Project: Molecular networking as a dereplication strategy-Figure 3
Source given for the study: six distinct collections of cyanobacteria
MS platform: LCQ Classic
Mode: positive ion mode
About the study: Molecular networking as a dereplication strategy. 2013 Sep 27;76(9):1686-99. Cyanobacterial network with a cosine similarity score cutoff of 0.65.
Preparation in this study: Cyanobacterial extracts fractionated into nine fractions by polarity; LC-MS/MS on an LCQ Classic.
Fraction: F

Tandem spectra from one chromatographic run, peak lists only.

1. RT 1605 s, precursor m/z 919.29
859.30	999
603.15	826
919.30	304
663.13	96
471.10	76
543.03	62
860.26	41

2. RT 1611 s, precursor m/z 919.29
859.25	999
603.16	614
919.31	163
663.17	81

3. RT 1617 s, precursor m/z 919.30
859.26	999
603.16	633
919.30	213
663.14	66
471.20	44
543.28	41

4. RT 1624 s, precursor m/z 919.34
859.26	999
603.14	544
919.33	275
663.17	110

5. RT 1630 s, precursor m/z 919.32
859.28	999
603.17	513
919.29	250
663.19	65
860.36	53
471.12	47

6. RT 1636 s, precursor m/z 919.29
859.28	999
603.18	653
919.26	411
663.13	116
471.10	88

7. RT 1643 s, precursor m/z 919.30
859.29	999
603.15	646
919.31	438
663.14	126
471.01	45

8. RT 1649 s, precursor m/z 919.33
859.25	999
603.16	581
919.28	352
663.13	103
471.12	54
860.32	48

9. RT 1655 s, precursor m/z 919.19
859.28	999
603.13	536
919.31	228
663.18	121
471.08	47

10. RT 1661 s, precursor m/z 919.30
859.30	999
603.17	548
919.29	332
663.09	70
471.12	57
543.17	51
860.33	50

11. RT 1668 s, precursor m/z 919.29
859.27	999
603.15	522
919.30	364
663.18	128
471.09	96
604.18	43
543.20	42

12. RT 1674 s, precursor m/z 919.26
859.25	999
603.17	604
919.33	461
663.16	172
471.16	55

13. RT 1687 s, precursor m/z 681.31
663.21	999
527.20	928
603.23	456
589.18	284
509.16	230
621.26	158
643.32	107
681.26	102
449.15	75
467.19	48
571.20	44
313.67	40

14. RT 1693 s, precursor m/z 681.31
663.22	999
527.20	942
603.22	561
589.20	370
509.16	313
621.32	280
681.24	167
623.14	108
642.76	75
449.15	71
467.28	70
643.55	57
489.51	52

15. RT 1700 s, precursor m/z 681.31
663.17	999
527.17	939
603.25	417
589.23	333
509.24	261
621.25	254
623.21	183
681.27	103
643.51	89
449.15	68
642.79	57
571.25	50
435.05	50
467.29	48
605.25	47
575.04	42

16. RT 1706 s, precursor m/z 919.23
859.29	999
919.29	865
603.14	608
663.16	282
471.12	125
860.38	58
664.24	46

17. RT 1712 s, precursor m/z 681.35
663.21	999
527.19	781
603.21	475
589.26	255
509.14	224
621.27	163
681.25	106
642.64	67
643.40	64
449.14	51
489.71	49

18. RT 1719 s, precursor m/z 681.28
663.20	999
527.18	631
603.27	456
589.23	241
509.21	226
681.31	156
621.26	139
643.08	134
449.16	44

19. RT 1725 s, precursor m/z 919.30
919.32	999
859.27	479
603.16	314
663.11	219
471.07	138
664.16	42
860.24	33
543.13	32
517.20	29
406.92	28
604.15	22

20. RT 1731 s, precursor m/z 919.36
919.29	999
859.33	492
603.18	284
663.13	222
471.11	169
860.35	101
664.25	57
517.28	52
604.19	41
406.92	32

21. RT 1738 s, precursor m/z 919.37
919.30	999
859.31	418
603.16	274
663.17	197
471.08	181
860.29	108
664.19	69
517.17	63
604.21	38
407.01	31
472.21	29

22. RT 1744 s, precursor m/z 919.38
919.32	999
859.35	366
603.15	258
663.21	229
471.04	175
517.22	116
860.31	80
664.19	72
604.25	67
472.07	29
407.04	25
543.08	17
518.10	15

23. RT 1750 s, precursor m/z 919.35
919.33	999
859.34	293
603.16	189
471.11	180
663.21	174
517.18	120
860.35	71
604.17	49
664.17	36
407.01	24
472.01	19

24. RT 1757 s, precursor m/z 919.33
919.28	999
859.32	267
663.23	219
517.11	204
603.19	179
471.05	159
860.32	65
604.18	45
664.18	39
406.93	20
873.19	17
798.73	14
471.95	14
858.66	13
518.15	12
543.10	12
387.59	11

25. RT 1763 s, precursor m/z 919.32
919.30	999
517.17	468
859.35	396
663.17	287
603.14	246
471.08	231
860.35	60
518.15	48
604.19	37
406.97	35
664.20	34
471.99	30
319.16	26
279.01	22

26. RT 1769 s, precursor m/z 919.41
919.27	999
517.14	539
859.33	254
663.17	241
471.11	186
603.15	137
518.16	107
860.26	76
604.12	68
664.17	40

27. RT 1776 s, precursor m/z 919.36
919.23	999
517.17	857
859.28	518
663.16	366
603.19	269
471.05	143
860.29	136
604.04	80
518.19	79
316.08	34

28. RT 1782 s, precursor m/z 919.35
517.14	999
919.30	942
859.33	524
663.21	360
603.12	280
471.02	166
860.28	143
518.14	96
604.05	59
424.92	46

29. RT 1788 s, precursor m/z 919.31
517.15	999
919.26	767
859.35	575
663.13	426
603.16	298
860.42	135
471.04	125
518.17	50
664.14	48
799.49	40

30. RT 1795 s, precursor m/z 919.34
517.16	999
859.31	896
919.31	896
603.14	543
663.17	503
860.30	304
471.01	134
518.14	128
664.10	102
604.21	89
319.11	71
424.91	49
